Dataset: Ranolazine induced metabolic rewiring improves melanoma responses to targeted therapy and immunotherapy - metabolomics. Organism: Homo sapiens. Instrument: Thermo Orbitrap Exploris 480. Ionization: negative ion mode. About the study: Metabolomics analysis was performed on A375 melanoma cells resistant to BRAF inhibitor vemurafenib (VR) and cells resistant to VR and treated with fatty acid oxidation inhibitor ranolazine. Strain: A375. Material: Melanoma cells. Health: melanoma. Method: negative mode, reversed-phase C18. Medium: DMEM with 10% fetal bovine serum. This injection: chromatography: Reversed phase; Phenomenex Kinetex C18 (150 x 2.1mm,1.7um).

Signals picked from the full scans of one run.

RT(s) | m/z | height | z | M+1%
110 | 181.087 | 1.4e5 | - | -
110 | 321.111 | 8.7e4 | - | -
110 | 97.030 | 6.5e4 | - | -
110 | 217.072 | 5.7e4 | - | -
110 | 380.051 | 5.6e4 | - | -
110 | 255.088 | 3.3e5 | 2 | 27
110 | 500.657 | 2.6e5 | - | -
110 | 149.061 | 2.2e5 | - | -
110 | 247.119 | 2.0e5 | - | -
110 | 411.188 | 1.1e5 | - | -
110 | 177.095 | 1.0e5 | - | -
110 | 285.126 | 8.7e4 | - | -
110 | 348.130 | 8.4e4 | - | -
110 | 281.143 | 7.9e4 | - | -
110 | 349.150 | 5.8e4 | - | -
110 | 229.145 | 6.9e5 | 1 | 9
110 | 157.069 | 2.9e5 | - | -
110 | 239.069 | 1.5e5 | - | -
110 | 524.657 | 1.4e5 | 2 | 55
110 | 71.014 | 1.2e5 | - | -
110 | 261.098 | 1.1e5 | - | -
110 | 235.101 | 9.5e4 | - | -
110 | 117.056 | 9.5e4 | - | -
110 | 156.991 | 9.2e4 | - | -
110 | 390.185 | 9.0e4 | - | -
110 | 379.153 | 7.4e4 | - | -
110 | 312.973 | 6.0e4 | - | -
110 | 449.035 | 5.4e4 | - | -
111 | 89.024 | 6.9e5 | - | -
111 | 228.161 | 6.1e5 | 1 | 13
111 | 87.009 | 5.0e5 | - | -
111 | 115.076 | 4.9e5 | - | -
111 | 101.024 | 4.6e5 | - | -
111 | 185.082 | 4.3e5 | 1 | 12
111 | 115.040 | 3.7e5 | - | -
111 | 375.166 | 3.3e5 | 1 | 21
111 | 303.145 | 3.2e5 | - | -
111 | 513.665 | 2.3e5 | 2 | 47
111 | 343.176 | 2.2e5 | - | -
111 | 538.673 | 2.0e5 | - | -
111 | 307.095 | 1.7e5 | - | -
111 | 279.127 | 1.6e5 | - | -
111 | 363.061 | 1.6e5 | - | -
111 | 267.124 | 1.5e5 | - | -
111 | 365.137 | 1.3e5 | - | -
111 | 377.076 | 1.0e5 | - | -
111 | 103.015 | 8.7e4 | - | -
111 | 406.172 | 8.7e4 | - | -
111 | 169.051 | 8.2e4 | - | -
111 | 353.032 | 8.1e4 | - | -
111 | 262.096 | 6.6e4 | - | -
111 | 260.122 | 6.2e4 | - | -
111 | 512.657 | 6.1e4 | - | -
111 | 300.044 | 3.1e5 | - | -
111 | 305.124 | 2.1e5 | - | -
111 | 303.109 | 1.7e5 | - | -
111 | 359.135 | 1.4e5 | - | -
111 | 262.976 | 1.4e5 | - | -
111 | 381.048 | 1.4e5 | - | -
111 | 194.989 | 1.3e5 | - | -
111 | 209.082 | 9.2e4 | - | -
111 | 507.665 | 6.9e4 | - | -
111 | 358.995 | 6.6e4 | - | -
111 | 289.093 | 5.2e4 | - | -
111 | 501.665 | 4.3e5 | 2 | 40
111 | 87.045 | 1.8e5 | - | -
111 | 367.032 | 1.6e5 | - | -
111 | 249.153 | 1.4e5 | - | -
111 | 158.127 | 1.4e5 | - | -
111 | 445.138 | 1.0e5 | - | -
111 | 392.156 | 9.9e4 | - | -
111 | 344.979 | 9.8e4 | - | -
111 | 122.025 | 7.9e4 | - | -
111 | 471.071 | 6.1e4 | - | -
111 | 413.193 | 6.0e4 | - | -
111 | 305.023 | 5.8e4 | - | -
111 | 311.114 | 5.5e4 | - | -
111 | 143.035 | 5.1e4 | - | -
111 | 514.673 | 6.4e5 | 2 | 54
111 | 175.080 | 5.7e5 | - | -
111 | 318.980 | 2.1e5 | - | -
111 | 155.071 | 2.0e5 | - | -
111 | 225.113 | 1.8e5 | - | -
111 | 281.139 | 1.7e5 | - | -
111 | 281.088 | 1.2e5 | - | -
111 | 539.681 | 1.2e5 | - | -
111 | 325.148 | 1.1e5 | - | -
111 | 539.175 | 1.0e5 | - | -
111 | 180.973 | 9.6e4 | - | -
111 | 223.101 | 8.8e4 | - | -
111 | 334.114 | 8.3e4 | - | -
111 | 139.077 | 8.0e4 | - | -
111 | 302.969 | 7.3e4 | - | -
111 | 447.187 | 6.9e4 | - | -
111 | 297.098 | 6.8e4 | - | -
111 | 403.084 | 5.7e4 | - | -
112 | 121.030 | 7.0e5 | - | -
112 | 241.108 | 6.7e5 | 1 | 12
112 | 315.181 | 6.1e5 | 1 | 15
112 | 431.229 | 3.9e5 | 1 | 24
112 | 319.140 | 3.8e5 | 1 | 19
112 | 387.202 | 3.4e5 | 1 | 19
112 | 267.073 | 2.7e5 | - | -
112 | 362.970 | 2.4e5 | - | -
112 | 377.182 | 2.0e5 | - | -
112 | 319.176 | 1.8e5 | - | -
112 | 129.976 | 1.6e5 | - | -
112 | 291.145 | 1.6e5 | - | -
112 | 363.166 | 1.5e5 | - | -
112 | 391.197 | 1.4e5 | - | -
112 | 227.202 | 1.4e5 | - | -
112 | 276.992 | 1.2e5 | - | -
112 | 329.109 | 1.0e5 | - | -
112 | 293.015 | 7.9e4 | - | -
112 | 406.135 | 7.1e4 | - | -
112 | 345.119 | 6.0e4 | - | -
112 | 143.021 | 5.7e4 | - | -
112 | 353.137 | 5.5e4 | - | -
112 | 76.969 | 5.2e4 | - | -
112 | 259.155 | 4.3e5 | 1 | 18
112 | 333.156 | 3.7e5 | 1 | 24
112 | 321.081 | 3.1e5 | - | -
112 | 93.001 | 2.6e5 | - | -
112 | 377.022 | 2.2e5 | - | -
112 | 331.176 | 2.2e5 | - | -
112 | 347.171 | 2.0e5 | - | -
112 | 195.103 | 1.8e5 | - | -
112 | 375.202 | 1.7e5 | - | -
112 | 275.114 | 1.5e5 | - | -
112 | 199.170 | 1.1e5 | - | -
112 | 389.218 | 1.0e5 | - | -
112 | 450.198 | 1.0e5 | - | -
112 | 248.960 | 9.2e4 | - | -
112 | 97.066 | 7.5e4 | - | -
112 | 503.108 | 7.1e4 | - | -
112 | 508.673 | 6.7e4 | - | -
112 | 423.179 | 6.2e4 | - | -
112 | 305.161 | 3.1e5 | - | -
112 | 343.140 | 2.9e5 | 1 | 22
112 | 447.134 | 2.3e5 | - | -
112 | 297.065 | 1.6e5 | - | -
112 | 209.004 | 1.5e5 | - | -
112 | 211.098 | 1.3e5 | - | -
112 | 318.164 | 1.1e5 | - | -
112 | 327.164 | 1.0e5 | - | -
112 | 445.244 | 9.8e4 | - | -
112 | 227.165 | 9.4e4 | - | -
112 | 222.067 | 8.9e4 | - | -
112 | 381.102 | 8.5e4 | - | -
112 | 273.171 | 8.3e4 | - | -
112 | 389.145 | 8.3e4 | - | -
112 | 389.068 | 8.2e4 | - | -
112 | 301.202 | 7.2e4 | - | -
112 | 223.064 | 6.0e4 | - | -
112 | 349.187 | 5.9e4 | - | -
112 | 313.202 | 5.6e4 | - | -
112 | 335.171 | 5.6e4 | - | -
113 | 146.025 | 1.6e5 | - | -
113 | 363.202 | 1.2e5 | - | -
113 | 291.008 | 1.0e5 | - | -
113 | 171.066 | 9.3e4 | - | -
113 | 398.951 | 7.8e4 | - | -
113 | 457.056 | 7.6e4 | - | -
113 | 177.092 | 6.5e4 | - | -
113 | 293.080 | 5.5e4 | - | -
113 | 412.967 | 4.6e5 | - | -
113 | 368.977 | 2.8e5 | - | -
113 | 307.065 | 2.1e5 | - | -
113 | 339.164 | 9.1e4 | - | -
113 | 407.192 | 8.3e4 | - | -
113 | 119.947 | 7.2e4 | - | -
113 | 237.117 | 6.4e4 | - | -
113 | 375.052 | 6.0e4 | - | -
113 | 173.082 | 6.0e4 | - | -
113 | 317.161 | 6.7e5 | - | -
113 | 302.073 | 3.3e5 | - | -
113 | 227.401 | 2.7e5 | - | -
113 | 303.181 | 1.6e5 | - | -
113 | 317.197 | 1.5e5 | - | -
113 | 403.161 | 1.0e5 | - | -
113 | 167.071 | 1.0e5 | - | -
113 | 116.973 | 7.8e4 | - | -
113 | 153.056 | 7.6e4 | - | -
113 | 222.070 | 6.7e4 | - | -
113 | 443.040 | 6.0e4 | - | -
113 | 309.134 | 5.7e4 | - | -
113 | 309.061 | 2.7e5 | - | -
113 | 130.051 | 1.1e5 | - | -
113 | 377.048 | 6.6e4 | - | -
113 | 137.061 | 6.1e4 | - | -
114 | 243.160 | 4.4e5 | 1 | 13
114 | 185.155 | 1.3e5 | - | -
114 | 151.076 | 8.7e4 | - | -
114 | 195.066 | 7.0e4 | - | -
114 | 209.103 | 6.6e4 | - | -
114 | 215.093 | 6.4e5 | 1 | 11
114 | 295.119 | 2.4e5 | - | -
114 | 323.076 | 1.6e5 | - | -
114 | 339.003 | 1.6e5 | - | -
114 | 276.054 | 1.1e5 | - | -
